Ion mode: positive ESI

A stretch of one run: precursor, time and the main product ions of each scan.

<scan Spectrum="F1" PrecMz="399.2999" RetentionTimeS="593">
<mz_array>113.0676 123.0502 131.0801 179.9844 228.9705 337.9888 377.0092 378.0043 397.1881 397.2976</mz_array>
<intensity_array>227 267 534 257 257 277 356 237 485 999</intensity_array>
</scan>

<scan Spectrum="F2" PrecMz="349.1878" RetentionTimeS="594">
<mz_array>135.0006 219.0332 280.9907 307.1549 309.0560 333.1961 343.9892 347.1380 347.1877 349.1834</mz_array>
<intensity_array>31 29 28 44 34 43 29 32 92 999</intensity_array>
</scan>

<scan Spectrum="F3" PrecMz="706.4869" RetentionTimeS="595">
<mz_array>137.1099 297.1941 394.1689 399.1631 583.3984 675.6539 703.4908 703.5470 704.1627 706.4921</mz_array>
<intensity_array>124 137 137 141 129 133 315 174 141 999</intensity_array>
</scan>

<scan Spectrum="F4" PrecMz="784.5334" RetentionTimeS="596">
<mz_array>289.1048 327.0200 413.9410 554.8694 590.4421 731.4865 781.5494 781.5979 781.6780 784.5320</mz_array>
<intensity_array>111 111 138 131 134 128 213 147 128 999</intensity_array>
</scan>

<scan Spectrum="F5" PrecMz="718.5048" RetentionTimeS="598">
<mz_array>396.3549 438.2933 494.7083 670.4727 679.4552 680.8109 714.8207 716.1885 716.4883 718.4998</mz_array>
<intensity_array>268 231 244 244 231 244 445 524 250 999</intensity_array>
</scan>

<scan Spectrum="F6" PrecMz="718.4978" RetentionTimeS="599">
<mz_array>203.1338 321.1351 486.0019 495.2621 554.8693 692.8657 715.4993 716.0250 716.5240 718.4906</mz_array>
<intensity_array>530 712 469 590 454 424 757 439 999 742</intensity_array>
</scan>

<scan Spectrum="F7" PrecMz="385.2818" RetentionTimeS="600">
<mz_array>114.1242 123.1212 179.0734 196.0927 216.9274 218.9686 265.1387 368.4055 383.2149 383.2775</mz_array>
<intensity_array>178 294 178 259 250 223 187 196 187 999</intensity_array>
</scan>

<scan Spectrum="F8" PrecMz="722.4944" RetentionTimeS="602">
<mz_array>327.0758 495.2657 551.3290 607.3953 663.4517 664.4623 685.4349 686.4391 719.4976 720.8189</mz_array>
<intensity_array>66 167 67 71 187 91 999 406 64 124</intensity_array>
</scan>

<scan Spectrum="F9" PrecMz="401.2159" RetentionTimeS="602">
<mz_array>116.9687 117.9590 241.0559 262.0513 329.9562 331.9694 352.6816 353.1752 391.2065 399.3093</mz_array>
<intensity_array>37 40 43 37 44 39 133 75 35 999</intensity_array>
</scan>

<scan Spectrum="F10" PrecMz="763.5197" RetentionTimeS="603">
<mz_array>101.0712 102.0716 195.1489 222.1306 424.7748 706.1615 706.4823 759.5733 760.6434 763.5251</mz_array>
<intensity_array>999 74 105 58 58 60 176 120 89 141</intensity_array>
</scan>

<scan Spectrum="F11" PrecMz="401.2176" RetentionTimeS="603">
<mz_array>149.0220 185.9532 213.0813 247.9394 352.6792 353.6895 356.9913 357.9952 399.3080 401.2137</mz_array>
<intensity_array>46 51 45 55 288 65 57 84 999 91</intensity_array>
</scan>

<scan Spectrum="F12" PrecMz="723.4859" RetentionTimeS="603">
<mz_array>439.2083 495.2606 551.3322 663.4515 685.4373 686.4426 687.4423 720.8268 721.1588 721.4998</mz_array>
<intensity_array>46 48 54 134 999 345 47 42 114 47</intensity_array>
</scan>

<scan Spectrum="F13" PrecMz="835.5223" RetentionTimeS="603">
<mz_array>158.1289 173.0795 174.0788 336.7317 574.3948 685.4263 832.8895 833.2338 833.5675 833.9229</mz_array>
<intensity_array>58 999 69 45 49 56 86 141 105 60</intensity_array>
</scan>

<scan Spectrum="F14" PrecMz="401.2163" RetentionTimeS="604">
<mz_array>133.9715 352.6766 353.1868 353.6863 368.0063 368.9941 378.0010 387.0024 389.7131 399.3096</mz_array>
<intensity_array>43 188 86 52 74 73 226 61 80 999</intensity_array>
</scan>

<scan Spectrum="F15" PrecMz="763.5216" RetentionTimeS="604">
<mz_array>97.0787 101.0490 101.0700 102.0739 438.2892 543.4630 706.1947 706.5145 761.5161 763.5310</mz_array>
<intensity_array>88 81 999 110 72 81 88 215 90 79</intensity_array>
</scan>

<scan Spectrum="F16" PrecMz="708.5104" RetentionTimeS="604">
<mz_array>495.2694 551.3301 552.3250 607.3945 663.4642 705.8141 706.1507 706.4841 706.7188 706.8204</mz_array>
<intensity_array>162 138 94 182 107 142 623 981 114 999</intensity_array>
</scan>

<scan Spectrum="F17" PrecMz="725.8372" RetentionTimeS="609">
<mz_array>219.0584 389.2499 496.3260 552.3421 663.4497 664.4377 685.4365 686.4462 687.4402 723.5545</mz_array>
<intensity_array>94 146 117 97 174 97 999 480 106 174</intensity_array>
</scan>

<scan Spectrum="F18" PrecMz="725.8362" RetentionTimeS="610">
<mz_array>525.8518 663.4636 685.4357 686.4341 687.4406 722.4948 723.5245 723.8312 724.2396 725.8358</mz_array>
<intensity_array>134 119 999 577 282 140 166 169 181 446</intensity_array>
</scan>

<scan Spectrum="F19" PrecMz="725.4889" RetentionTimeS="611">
<mz_array>233.1164 441.3138 607.3884 663.4593 685.4380 686.4449 714.9438 722.1718 723.5366 725.4977</mz_array>
<intensity_array>67 81 98 146 999 224 83 84 79 558</intensity_array>
</scan>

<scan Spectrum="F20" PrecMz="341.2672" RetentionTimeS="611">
<mz_array>153.0863 193.0623 200.0194 203.0536 209.0803 239.2268 274.9479 335.7303 339.1528 341.2654</mz_array>
<intensity_array>44 50 61 116 44 50 52 80 69 999</intensity_array>
</scan>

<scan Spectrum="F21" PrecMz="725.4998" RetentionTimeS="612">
<mz_array>99.0785 261.1252 360.7511 556.8928 621.4141 685.4385 686.4418 687.4374 723.4644 725.4969</mz_array>
<intensity_array>105 108 114 108 102 558 373 108 117 999</intensity_array>
</scan>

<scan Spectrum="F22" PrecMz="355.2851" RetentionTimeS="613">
<mz_array>103.0749 137.0559 175.1331 189.1018 218.9229 275.1397 353.1960 353.2610 353.3485 355.2820</mz_array>
<intensity_array>39 36 36 47 41 44 97 66 77 999</intensity_array>
</scan>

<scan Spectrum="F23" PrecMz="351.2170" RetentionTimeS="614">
<mz_array>125.9883 135.0037 142.9705 184.0162 213.0147 217.0715 349.0945 349.1390 349.1862 351.2152</mz_array>
<intensity_array>51 43 45 53 55 53 55 85 999 830</intensity_array>
</scan>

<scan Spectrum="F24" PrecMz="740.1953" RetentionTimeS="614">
<mz_array>157.1003 177.1023 394.7608 446.3739 467.3156 737.1622 737.5167 737.5773 738.0024 738.5089</mz_array>
<intensity_array>420 444 580 358 605 395 740 444 567 999</intensity_array>
</scan>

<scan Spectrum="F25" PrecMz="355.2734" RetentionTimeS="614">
<mz_array>134.1069 146.9048 211.0900 237.9546 312.1698 314.9829 337.1427 350.2053 353.2700 353.3522</mz_array>
<intensity_array>481 351 592 351 574 407 389 370 999 370</intensity_array>
</scan>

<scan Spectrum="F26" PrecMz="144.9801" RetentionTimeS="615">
<mz_array>117.9796 118.9683 121.9656 123.9638 129.8667 131.9626 144.9817</mz_array>
<intensity_array>33 24 999 45 30 127 165</intensity_array>
</scan>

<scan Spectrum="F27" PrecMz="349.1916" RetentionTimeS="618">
<mz_array>90.9768 115.0760 123.0427 151.0982 244.0700 262.9489 291.0804 301.1055 347.1753 347.2566</mz_array>
<intensity_array>117 85 132 144 141 114 97 88 999 91</intensity_array>
</scan>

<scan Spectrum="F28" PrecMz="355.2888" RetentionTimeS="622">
<mz_array>152.9943 191.0299 223.1306 309.1044 330.0925 334.8294 351.8392 353.1786 353.2671 353.3671</mz_array>
<intensity_array>415 396 434 434 377 434 396 377 452 999</intensity_array>
</scan>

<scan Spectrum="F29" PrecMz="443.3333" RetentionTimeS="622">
<mz_array>135.0183 137.0616 185.0131 256.9164 296.9242 305.1436 399.0871 441.3252 441.3571 443.3345</mz_array>
<intensity_array>46 46 54 54 58 47 49 51 85 999</intensity_array>
</scan>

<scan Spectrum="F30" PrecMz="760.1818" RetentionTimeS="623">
<mz_array>101.0716 756.9991 757.5187 757.6169 757.8969 758.1182 758.3174 758.5345 758.6165 760.1888</mz_array>
<intensity_array>104 110 119 610 104 210 137 190 281 999</intensity_array>
</scan>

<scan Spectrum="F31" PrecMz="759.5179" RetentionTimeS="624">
<mz_array>99.0702 101.0706 188.1246 301.2186 395.3758 689.5072 757.6169 757.7465 757.8561 759.5124</mz_array>
<intensity_array>160 274 166 197 181 160 999 435 166 279</intensity_array>
</scan>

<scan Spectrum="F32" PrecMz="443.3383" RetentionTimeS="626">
<mz_array>134.9968 181.1269 195.0595 247.0834 277.2109 309.1638 371.9706 441.2841 441.3278 443.3362</mz_array>
<intensity_array>52 54 48 54 54 90 45 50 72 999</intensity_array>
</scan>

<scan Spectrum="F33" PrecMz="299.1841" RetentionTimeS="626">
<mz_array>123.0442 128.9801 160.9507 184.8925 233.0739 239.1288 243.0916 276.0813 283.1679 299.1810</mz_array>
<intensity_array>112 136 65 61 75 68 75 71 112 999</intensity_array>
</scan>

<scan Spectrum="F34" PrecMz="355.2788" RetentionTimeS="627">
<mz_array>151.0774 188.9049 253.0680 353.1531 353.2234 353.2665 353.3589 355.2824</mz_array>
<intensity_array>29 31 36 63 57 57 45 999</intensity_array>
</scan>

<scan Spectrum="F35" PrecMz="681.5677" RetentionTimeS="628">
<mz_array>225.1107 283.2653 503.3017 544.9855 595.0848 636.2926 664.4465 678.9557 679.4453 681.5587</mz_array>
<intensity_array>88 80 80 85 104 77 162 80 93 999</intensity_array>
</scan>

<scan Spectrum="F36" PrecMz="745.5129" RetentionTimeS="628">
<mz_array>364.2418 537.3799 698.4670 702.9969 719.4980 736.2429 741.9992 742.3381 743.6996 745.5158</mz_array>
<intensity_array>201 171 161 166 196 176 211 161 211 999</intensity_array>
</scan>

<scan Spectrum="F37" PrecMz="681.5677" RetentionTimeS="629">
<mz_array>117.1031 135.0042 195.0141 267.1702 325.1722 368.3182 490.2513 664.5058 678.1237 681.5640</mz_array>
<intensity_array>94 144 116 100 119 113 102 94 141 999</intensity_array>
</scan>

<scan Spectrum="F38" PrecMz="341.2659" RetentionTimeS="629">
<mz_array>95.0606 106.9500 135.0016 147.1193 158.9641 181.0781 295.0947 302.0987 339.2914 341.2652</mz_array>
<intensity_array>100 75 63 103 60 60 77 80 57 999</intensity_array>
</scan>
